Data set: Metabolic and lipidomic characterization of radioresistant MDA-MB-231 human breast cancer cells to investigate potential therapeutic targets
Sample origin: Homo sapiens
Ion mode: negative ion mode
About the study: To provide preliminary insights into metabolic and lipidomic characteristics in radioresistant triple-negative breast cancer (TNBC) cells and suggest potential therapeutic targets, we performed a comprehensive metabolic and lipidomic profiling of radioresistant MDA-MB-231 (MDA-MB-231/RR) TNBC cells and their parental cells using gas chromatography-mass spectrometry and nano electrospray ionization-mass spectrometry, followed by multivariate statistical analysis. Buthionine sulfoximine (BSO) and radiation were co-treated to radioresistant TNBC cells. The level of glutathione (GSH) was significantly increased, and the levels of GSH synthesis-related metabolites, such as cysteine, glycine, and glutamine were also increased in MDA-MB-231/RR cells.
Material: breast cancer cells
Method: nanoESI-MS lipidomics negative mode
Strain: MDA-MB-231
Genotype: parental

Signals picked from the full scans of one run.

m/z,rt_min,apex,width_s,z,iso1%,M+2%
594.2,1.68,8.8e3,6,-,-,-
610.7,1.68,6.3e3,22,-,-,-
561.9,1.68,6.2e3,6,-,-,-
885.6,1.68,7.8e3,5,1,54,-
583.2,1.68,5.3e3,8,-,-,-
566.0,1.69,7.3e3,8,-,-,-
536.2,1.69,5.7e3,7,-,-,-
608.9,1.69,5.8e3,16,-,-,-
608.3,1.69,5.4e3,12,-,-,-
537.2,1.70,1.2e4,5,-,-,-
564.3,1.70,9.5e3,5,-,-,-
785.5,1.70,6.6e3,3,-,-,-
559.1,1.70,5.8e3,6,1,53,-
564.7,1.70,7.6e3,1,-,-,-
887.6,1.70,6.0e3,4,-,-,-
747.6,1.71,6.1e3,4,-,-,-
537.1,1.72,1.1e4,4,-,-,-
586.3,1.72,7.3e3,11,-,-,-
610.7,1.72,5.8e3,20,-,-,-
565.3,1.73,8.2e3,1,-,-,-
587.0,1.73,7.0e3,3,-,-,-
760.2,1.73,6.9e3,9,-,-,-
561.5,1.73,5.9e3,9,-,-,-
596.2,1.73,5.3e3,8,-,-,-
535.1,1.74,9.2e3,9,-,-,-
585.0,1.74,1.3e4,13,-,-,-
536.4,1.74,5.6e3,3,-,-,-
561.1,1.74,7.1e3,11,-,-,-
788.5,1.74,9.7e3,5,-,-,-
785.9,1.75,1.0e4,10,-,-,-
535.7,1.75,7.0e3,3,-,-,-
558.9,1.75,6.5e3,5,-,-,-
534.7,1.75,6.4e3,2,-,-,-
562.4,1.75,7.3e3,2,-,-,-
564.7,1.76,7.5e3,2,-,-,-
760.5,1.76,7.0e3,6,-,-,-
887.6,1.76,6.5e3,3,-,-,-
616.0,1.76,5.4e3,9,-,-,-
583.0,1.76,6.0e3,7,-,-,-
863.7,1.76,6.0e3,7,-,-,-
787.5,1.76,5.9e3,3,-,-,-
594.2,1.77,9.9e3,14,-,-,-
584.1,1.77,5.8e3,2,-,-,-
564.0,1.78,1.1e4,5,-,-,-
885.6,1.78,7.8e3,3,-,-,-
584.6,1.78,1.1e4,2,-,-,-
561.3,1.78,6.3e3,3,-,-,-
747.6,1.79,5.4e3,5,-,-,-
586.1,1.79,6.6e3,5,-,-,-
562.2,1.79,6.6e3,2,-,-,-
565.1,1.79,1.0e4,5,-,-,-
578.2,1.79,5.4e3,16,-,-,-
536.0,1.79,5.3e3,7,-,-,-
786.1,1.80,9.7e3,3,-,-,-
610.1,1.80,5.3e3,1,-,-,-
610.7,1.80,6.1e3,22,-,-,-
559.0,1.81,6.4e3,6,-,-,-
536.2,1.81,5.7e3,10,-,-,-
887.6,1.81,6.1e3,7,-,-,-
587.0,1.81,7.3e3,12,-,-,-
564.7,1.81,7.1e3,1,-,-,-
537.1,1.81,1.1e4,6,-,-,-
885.6,1.81,7.6e3,4,-,-,-
747.6,1.81,5.6e3,5,-,-,-
760.1,1.82,7.2e3,8,-,-,-
566.2,1.82,6.4e3,13,-,-,-
562.1,1.82,8.1e3,4,-,-,-
609.0,1.82,6.9e3,12,-,-,-
584.9,1.82,1.2e4,8,-,-,-
566.3,1.82,6.4e3,3,-,-,-
786.1,1.83,1.1e4,9,-,-,-
610.4,1.83,5.8e3,8,-,-,-
562.5,1.83,1.0e4,2,-,-,-
563.3,1.83,1.4e4,2,-,-,-
584.3,1.83,7.8e3,7,-,-,-
565.2,1.83,1.1e4,3,-,-,-
584.0,1.83,5.5e3,10,-,-,-
787.8,1.84,5.8e3,5,-,-,-
560.8,1.84,5.5e3,2,-,-,-
535.2,1.84,9.6e3,5,-,-,-
885.6,1.84,7.2e3,3,-,-,-
807.8,1.84,5.6e3,9,1,62,-
887.7,1.85,5.5e3,2,1,53,-
561.1,1.85,6.9e3,3,-,-,-
760.4,1.85,6.6e3,2,-,-,-
787.6,1.85,5.3e3,4,-,-,-
564.8,1.86,7.7e3,1,-,-,-
539.1,1.86,5.8e3,7,1,49,22
536.2,1.86,6.3e3,5,-,-,-
583.1,1.86,5.5e3,7,-,-,-
561.4,1.86,5.8e3,2,-,-,-
584.4,1.87,8.5e3,3,-,-,-
564.2,1.87,9.9e3,13,-,-,-
564.9,1.87,9.2e3,1,-,-,-
587.4,1.87,5.6e3,1,-,-,-
611.0,1.87,6.0e3,3,-,-,-
561.0,1.88,6.4e3,6,-,-,-
563.4,1.88,1.4e4,2,-,-,-
564.9,1.89,8.9e3,2,-,-,-
566.1,1.89,6.5e3,5,-,-,-
787.2,1.89,5.8e3,10,-,-,-
585.1,1.90,1.2e4,6,-,-,-
559.0,1.90,6.1e3,12,-,-,-
561.3,1.91,5.8e3,1,-,-,-
535.4,1.92,7.9e3,1,-,-,-
785.4,1.92,5.7e3,3,-,-,-
566.1,1.92,6.8e3,5,-,-,-
788.7,1.92,5.9e3,1,-,-,-
537.1,1.93,1.1e4,7,-,-,-
594.2,1.93,7.4e3,3,-,-,-
564.6,1.94,8.7e3,2,-,-,-
786.4,1.94,9.2e3,14,-,-,-
610.3,1.95,5.5e3,5,-,-,-
537.1,1.95,1.2e4,4,-,-,-
586.4,1.96,6.0e3,5,-,-,-
747.6,1.96,5.3e3,8,-,-,-
760.2,1.97,5.3e3,2,-,-,-
566.4,1.97,5.9e3,1,-,-,-
760.6,1.99,5.3e3,2,-,-,-
562.1,1.99,6.3e3,1,-,-,-
